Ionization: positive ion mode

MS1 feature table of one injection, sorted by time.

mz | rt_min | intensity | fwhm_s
493.444 | 14.87 | 5.7e1 | 11
550.509 | 14.87 | 5.4e1 | 6
265.251 | 14.87 | 4.8e1 | 6
552.532 | 14.87 | 4.1e1 | 7
648.640 | 14.87 | 3.8e1 | 5
557.454 | 14.87 | 3.5e1 | 3
271.278 | 14.87 | 3.4e1 | 11
747.564 | 14.87 | 3.4e1 | 15
476.419 | 14.88 | 6.6e1 | 8
408.354 | 14.88 | 5.7e1 | 10
502.431 | 14.88 | 5.4e1 | 4
456.447 | 14.88 | 5.4e1 | 17
571.458 | 14.88 | 4.9e1 | 4
149.021 | 14.88 | 3.6e1 | 6
594.584 | 14.88 | 3.4e1 | 6
520.473 | 14.89 | 5.9e1 | 10
419.340 | 14.89 | 5.4e1 | 8
529.433 | 14.90 | 8.1e1 | 8
532.476 | 14.90 | 5.2e1 | 4
380.328 | 14.90 | 4.8e1 | 4
618.587 | 14.90 | 4.2e1 | 10
485.386 | 14.90 | 4.0e1 | 5
533.471 | 14.90 | 3.4e1 | 4
464.410 | 14.91 | 8.3e1 | 3
270.275 | 14.92 | 1.3e2 | 13
482.399 | 14.92 | 7.7e1 | 4
482.464 | 14.92 | 7.2e1 | 4
495.463 | 14.92 | 6.3e1 | 4
391.287 | 14.92 | 4.5e1 | 8
517.455 | 14.92 | 3.9e1 | 6
396.330 | 14.92 | 6.0e1 | 11
523.489 | 14.92 | 3.9e1 | 9
596.587 | 14.92 | 3.7e1 | 6
420.352 | 14.92 | 3.4e1 | 6
180.951 | 14.93 | 5.8e1 | 30
505.440 | 14.93 | 5.7e1 | 6
190.977 | 14.93 | 4.7e1 | 16
420.345 | 14.93 | 3.7e1 | 4
480.449 | 14.94 | 1.1e2 | 21
410.348 | 14.94 | 7.8e1 | 9
335.266 | 14.94 | 7.1e1 | 4
490.425 | 14.94 | 6.9e1 | 3
542.434 | 14.94 | 6.0e1 | 5
514.438 | 14.94 | 4.8e1 | 7
578.545 | 14.94 | 4.5e1 | 4
337.240 | 14.94 | 4.4e1 | 6
608.603 | 14.94 | 4.0e1 | 10
672.524 | 14.94 | 3.9e1 | 3
556.443 | 14.95 | 7.9e1 | 14
145.953 | 14.95 | 5.3e1 | 12
419.333 | 14.95 | 5.3e1 | 8
503.421 | 14.95 | 5.2e1 | 7
620.592 | 14.95 | 4.1e1 | 4
459.351 | 14.95 | 3.5e1 | 3
506.459 | 14.96 | 1.1e2 | 6
535.487 | 14.96 | 5.3e1 | 12
564.546 | 14.96 | 4.3e1 | 6
533.482 | 14.96 | 3.8e1 | 5
541.450 | 14.96 | 3.4e1 | 3
702.529 | 14.98 | 7.4e1 | 16
551.521 | 14.98 | 5.0e1 | 4
245.880 | 14.98 | 4.8e1 | 11
560.503 | 14.98 | 4.3e1 | 5
397.341 | 14.98 | 3.6e1 | 7
140.995 | 14.98 | 9.3e1 | 52
470.461 | 14.98 | 7.3e1 | 8
153.948 | 14.98 | 6.8e1 | 4
423.344 | 14.98 | 6.1e1 | 7
500.413 | 14.98 | 5.3e1 | 7
265.247 | 14.98 | 5.1e1 | 8
606.580 | 14.98 | 5.0e1 | 9
604.563 | 14.98 | 4.6e1 | 7
439.395 | 14.98 | 4.0e1 | 3
636.634 | 14.98 | 4.0e1 | 7
525.497 | 14.98 | 3.6e1 | 4
433.342 | 14.99 | 3.5e1 | 4
572.445 | 15.00 | 8.4e1 | 5
512.410 | 15.00 | 7.7e1 | 19
615.491 | 15.00 | 5.2e1 | 5
176.953 | 15.00 | 4.5e1 | 16
608.590 | 15.00 | 4.4e1 | 5
588.532 | 15.00 | 4.2e1 | 3
790.589 | 15.00 | 3.9e1 | 5
452.408 | 15.01 | 1.2e2 | 24
658.502 | 15.01 | 8.3e1 | 6
556.453 | 15.01 | 7.8e1 | 3
580.568 | 15.01 | 6.1e1 | 3
436.382 | 15.01 | 5.1e1 | 11
513.400 | 15.01 | 3.9e1 | 3
482.453 | 15.02 | 1.2e2 | 7
335.271 | 15.02 | 7.0e1 | 4
483.461 | 15.02 | 6.8e1 | 5
467.435 | 15.02 | 6.8e1 | 8
182.957 | 15.03 | 1.3e2 | 51
519.456 | 15.03 | 6.2e1 | 8
600.474 | 15.03 | 6.2e1 | 5
545.475 | 15.03 | 4.2e1 | 8
620.603 | 15.03 | 4.0e1 | 4
394.339 | 15.03 | 3.8e1 | 17
672.519 | 15.03 | 3.8e1 | 4
396.333 | 15.03 | 6.6e1 | 6
554.555 | 15.03 | 4.6e1 | 9
499.391 | 15.03 | 4.4e1 | 6
286.903 | 15.03 | 3.7e1 | 17
420.343 | 15.03 | 3.6e1 | 7
716.547 | 15.03 | 3.5e1 | 6
424.368 | 15.04 | 8.0e1 | 3
502.421 | 15.04 | 6.7e1 | 12
422.362 | 15.04 | 5.3e1 | 4
527.425 | 15.04 | 4.8e1 | 3
380.322 | 15.04 | 4.8e1 | 8
498.491 | 15.04 | 4.5e1 | 4
394.346 | 15.04 | 3.7e1 | 7
534.490 | 15.05 | 9.0e1 | 8
144.981 | 15.05 | 7.6e1 | 15
284.909 | 15.05 | 7.3e1 | 4
477.406 | 15.05 | 5.5e1 | 9
592.566 | 15.05 | 5.4e1 | 6
485.378 | 15.05 | 5.3e1 | 21
426.399 | 15.05 | 4.7e1 | 6
245.877 | 15.05 | 4.6e1 | 7
469.367 | 15.05 | 3.8e1 | 3
437.382 | 15.05 | 3.6e1 | 8
501.393 | 15.05 | 3.5e1 | 4
479.426 | 15.06 | 8.6e1 | 19
141.922 | 15.06 | 6.4e1 | 29
541.438 | 15.06 | 5.9e1 | 3
174.957 | 15.06 | 5.4e1 | 18
436.373 | 15.06 | 5.0e1 | 6
591.437 | 15.06 | 3.9e1 | 4
249.879 | 15.06 | 3.8e1 | 11
537.510 | 15.06 | 3.6e1 | 5
619.429 | 15.06 | 3.5e1 | 6
480.443 | 15.07 | 1.4e2 | 5
440.354 | 15.07 | 9.9e1 | 13
576.534 | 15.07 | 6.1e1 | 8
455.426 | 15.07 | 5.6e1 | 8
615.477 | 15.07 | 5.4e1 | 4
594.589 | 15.07 | 5.3e1 | 4
190.979 | 15.07 | 4.7e1 | 5
494.805 | 15.07 | 4.6e1 | 10
514.428 | 15.07 | 4.6e1 | 7
459.351 | 15.07 | 4.0e1 | 3
493.444 | 15.08 | 6.8e1 | 6
550.526 | 15.08 | 5.9e1 | 10
584.475 | 15.08 | 5.7e1 | 9
503.424 | 15.08 | 5.7e1 | 11
380.330 | 15.08 | 4.5e1 | 5
429.306 | 15.08 | 3.5e1 | 4
303.878 | 15.08 | 3.4e1 | 13
570.457 | 15.09 | 1.2e2 | 14
518.465 | 15.09 | 8.8e1 | 18
445.318 | 15.09 | 6.9e1 | 18
145.954 | 15.09 | 5.2e1 | 4
511.501 | 15.09 | 4.4e1 | 4
575.406 | 15.09 | 3.6e1 | 5
410.346 | 15.09 | 8.8e1 | 7
449.374 | 15.09 | 5.1e1 | 10
474.395 | 15.09 | 4.2e1 | 3
500.419 | 15.09 | 3.7e1 | 3
747.568 | 15.09 | 3.5e1 | 4
495.457 | 15.10 | 7.9e1 | 6
533.475 | 15.10 | 7.3e1 | 12
144.984 | 15.10 | 7.3e1 | 3
566.552 | 15.10 | 6.4e1 | 17
535.496 | 15.10 | 6.1e1 | 7
488.408 | 15.10 | 5.8e1 | 13
442.433 | 15.10 | 5.6e1 | 26
565.528 | 15.10 | 4.7e1 | 3
563.523 | 15.10 | 4.3e1 | 4
567.564 | 15.10 | 3.8e1 | 8
525.408 | 15.10 | 3.5e1 | 4
707.491 | 15.10 | 3.3e1 | 8
453.409 | 15.11 | 5.8e1 | 4
453.782 | 15.11 | 5.4e1 | 4
349.258 | 15.11 | 5.2e1 | 3
466.426 | 15.12 | 1.2e2 | 9
608.601 | 15.12 | 5.7e1 | 6
616.460 | 15.12 | 5.1e1 | 4
439.381 | 15.12 | 5.1e1 | 9
463.393 | 15.12 | 4.9e1 | 15
636.631 | 15.12 | 4.2e1 | 5
361.254 | 15.12 | 3.4e1 | 5
490.432 | 15.13 | 9.1e1 | 31
445.327 | 15.13 | 6.5e1 | 6
174.960 | 15.13 | 6.1e1 | 9
560.506 | 15.13 | 6.1e1 | 9
545.466 | 15.13 | 5.1e1 | 7
646.617 | 15.13 | 4.5e1 | 5
186.978 | 15.14 | 9.7e1 | 25
493.450 | 15.14 | 8.2e1 | 16
550.518 | 15.14 | 6.9e1 | 4
450.397 | 15.14 | 6.5e1 | 7
408.356 | 15.14 | 5.8e1 | 14
554.549 | 15.14 | 4.7e1 | 4
511.388 | 15.14 | 3.7e1 | 7
438.386 | 15.14 | 9.8e1 | 27
644.488 | 15.14 | 4.1e1 | 5
383.213 | 15.14 | 3.6e1 | 5
427.381 | 15.14 | 3.4e1 | 6
